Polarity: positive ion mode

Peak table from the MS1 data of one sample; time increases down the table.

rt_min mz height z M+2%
14.54 1023.443 5.2e1 - -
14.54 511.722 4.0e1 - -
14.54 507.259 3.9e1 - -
14.54 115.964 2.4e1 - -
14.54 808.278 1.6e1 - -
14.54 731.434 1.6e1 - -
14.54 1121.368 1.4e1 - -
14.56 639.112 3.9e1 - -
14.56 182.964 2.8e1 - -
14.56 433.236 2.7e1 - -
14.56 989.502 2.6e1 - -
14.56 141.960 2.6e1 - -
14.56 528.318 2.1e1 - -
14.56 948.513 1.8e1 - -
14.56 338.344 1.7e1 - -
14.56 569.136 1.5e1 - -
14.57 542.187 4.5e1 - -
14.57 466.431 1.9e1 - -
14.57 687.113 1.7e1 - -
14.57 503.715 1.6e1 - -
14.58 449.255 6.2e1 - -
14.58 579.197 2.2e1 - -
14.58 482.452 1.5e1 - -
14.59 143.961 5.5e1 - -
14.59 243.885 4.1e1 - -
14.59 182.960 3.6e1 - -
14.60 968.533 2.4e1 - -
14.60 186.983 3.1e1 - -
14.60 763.448 2.6e1 - -
14.60 528.337 2.4e1 - -
14.60 576.325 1.2e1 - -
14.61 184.986 7.3e1 - -
14.61 314.276 4.8e1 - -
14.61 578.572 1.5e1 - -
14.61 478.440 1.3e1 - -
14.62 543.197 4.6e1 - -
14.62 1023.465 4.4e1 - -
14.62 144.982 1.7e1 - -
14.62 291.115 1.4e1 - -
14.63 508.277 2.2e1 - -
14.63 245.878 1.9e1 - -
14.64 141.978 4.6e1 - -
14.64 300.983 2.4e1 - -
14.64 142.993 2.0e1 - -
14.64 949.537 1.4e1 - -
14.65 685.116 2.6e1 - -
14.65 241.892 1.8e1 - -
14.65 165.991 1.7e1 - -
14.65 967.527 4.1e1 - -
14.65 100.012 1.8e1 - -
14.65 138.976 1.3e1 - -
14.66 352.319 3.9e1 - -
14.66 606.592 1.2e1 - -
14.67 101.071 3.0e1 - -
14.67 145.952 2.5e1 - -
14.67 1024.464 1.9e1 - -
14.68 417.240 1.7e1 - -
14.68 550.522 1.4e1 - -
14.68 618.592 1.2e1 - -
14.69 668.342 5.4e1 - -
14.69 683.354 4.8e1 - -
14.69 540.191 4.5e1 - -
14.69 636.297 3.8e1 - -
14.69 780.245 3.4e1 - -
14.69 368.620 2.2e1 - -
14.69 989.522 2.2e1 - -
14.69 589.246 2.1e1 - -
14.69 1101.534 1.4e1 - -
14.70 367.622 4.5e1 - -
14.70 388.142 3.5e1 - -
14.70 739.381 2.0e1 - -
14.71 142.989 2.4e1 - -
14.71 625.314 2.2e1 - -
14.71 284.910 2.1e1 - -
14.71 141.962 3.4e1 - -
14.71 506.261 3.0e1 - -
14.71 547.398 2.2e1 - -
14.71 384.183 2.1e1 - -
14.71 624.324 1.8e1 - -
14.72 383.182 4.0e1 - -
14.72 633.412 2.2e1 - -
14.72 269.091 1.6e1 - -
14.73 530.379 5.6e1 - -
14.73 542.201 4.9e1 - -
14.73 754.501 2.3e1 - -
14.74 506.255 1.7e1 - -
14.74 616.408 1.6e1 - -
14.74 626.309 1.2e1 - -
14.75 685.133 1.7e1 - -
14.75 578.569 1.3e1 - -
14.76 143.961 6.1e1 - -
14.76 543.193 4.8e1 - -
14.76 182.965 4.5e1 - -
14.76 304.973 4.1e1 - -
14.76 291.613 3.0e1 - -
14.76 580.196 2.9e1 - -
14.76 486.276 2.3e1 - -
14.76 243.883 4.8e1 - -
14.76 534.492 1.5e1 - -
14.76 582.585 1.2e1 - -
14.77 1025.475 2.5e1 - -
14.77 604.590 1.7e1 - -
14.78 539.189 7.0e1 - -
14.78 144.982 1.7e1 - -
14.79 138.980 1.7e1 - -
14.79 337.275 1.5e1 - -
14.80 184.988 7.0e1 - -
14.80 970.549 3.2e1 - -
14.80 115.966 2.8e1 - -
14.81 673.423 3.0e1 - -
14.81 529.232 1.2e1 - -
14.82 480.448 1.7e1 - -
14.82 141.974 6.2e1 - -
14.82 145.954 2.9e1 - -
14.83 486.295 2.5e1 - -
14.83 620.606 1.8e1 - -
14.83 113.967 1.5e1 - -
14.83 344.000 1.2e1 - -
14.84 140.994 6.4e1 - -
14.84 354.338 5.6e1 - -
14.84 182.960 3.5e1 - -
14.84 454.228 2.9e1 - -
14.84 868.554 2.0e1 - -
14.84 658.611 1.5e1 - -
14.85 223.986 3.8e1 - -
14.85 873.513 3.4e1 - -
14.85 509.417 3.2e1 1 -
14.85 684.144 1.9e1 - -
14.85 338.339 1.6e1 - -
14.86 1025.475 3.2e1 - -
14.86 682.154 2.7e1 - -
14.87 969.563 5.2e1 - -
14.87 540.535 1.3e1 - -
14.87 526.520 1.5e1 - -
14.88 523.244 2.1e1 - -
14.88 564.542 1.8e1 - -
14.88 541.705 1.3e1 - -
14.89 578.555 1.8e1 - -
14.90 582.223 3.1e1 - -
14.90 1027.479 2.2e1 - -
14.90 636.641 1.6e1 - -
14.91 304.974 4.6e1 - -
14.91 315.276 1.9e1 - -
14.91 532.486 1.5e1 - -
14.92 508.267 6.1e1 - -
14.92 641.137 3.6e1 - -
14.92 516.327 1.9e1 - -
14.92 539.537 1.5e1 - -
14.93 540.213 3.5e1 - -
14.93 582.590 2.1e1 - -
14.93 642.129 1.8e1 - -
14.93 518.471 1.6e1 - -
14.93 292.620 1.4e1 - -
14.93 601.419 1.3e1 - -
14.93 643.123 1.4e1 - -
14.93 674.651 1.2e1 - -
14.94 142.994 2.2e1 - -
14.95 650.666 1.8e1 - -
14.95 618.602 1.3e1 - -
14.96 291.618 3.1e1 - -
14.96 687.132 3.0e1 - -
14.96 300.977 2.9e1 - -
14.96 466.266 1.4e1 - -
14.96 354.933 1.2e1 - -
14.97 991.526 3.3e1 - -
14.97 239.237 2.6e1 - -
14.97 544.202 2.3e1 - -
14.97 596.597 1.6e1 - -
14.98 182.960 5.7e1 - -
14.98 540.547 2.3e1 - -
14.98 630.610 1.4e1 - -
14.98 522.495 2.5e1 - -
14.98 552.533 2.2e1 - -
14.98 244.894 1.7e1 - -
14.99 145.956 3.8e1 - -
14.99 284.909 3.5e1 - -
14.99 684.142 2.4e1 - -
14.99 682.148 2.4e1 - -
15.00 110.017 4.8e1 - -
15.00 468.277 3.2e1 - -
15.00 520.487 3.1e1 - -
15.00 292.612 1.7e1 - -
15.00 622.621 1.6e1 - -
15.00 450.260 1.5e1 - -
15.01 355.344 4.6e1 - -
15.01 284.914 4.2e1 - -
15.01 141.956 3.3e1 - -
15.01 520.470 2.1e1 - -
15.01 512.506 2.0e1 - -
15.01 563.532 1.2e1 - -
15.02 141.985 6.4e1 - -
15.02 539.200 6.4e1 - -
15.02 165.991 3.8e1 - -
15.02 102.507 1.3e1 - -
15.03 341.163 3.2e1 - -
15.03 564.539 2.9e1 - -
15.03 969.561 2.6e1 - -
15.03 606.597 2.5e1 - -
15.04 543.201 6.6e1 - -
15.04 144.979 3.7e1 - -
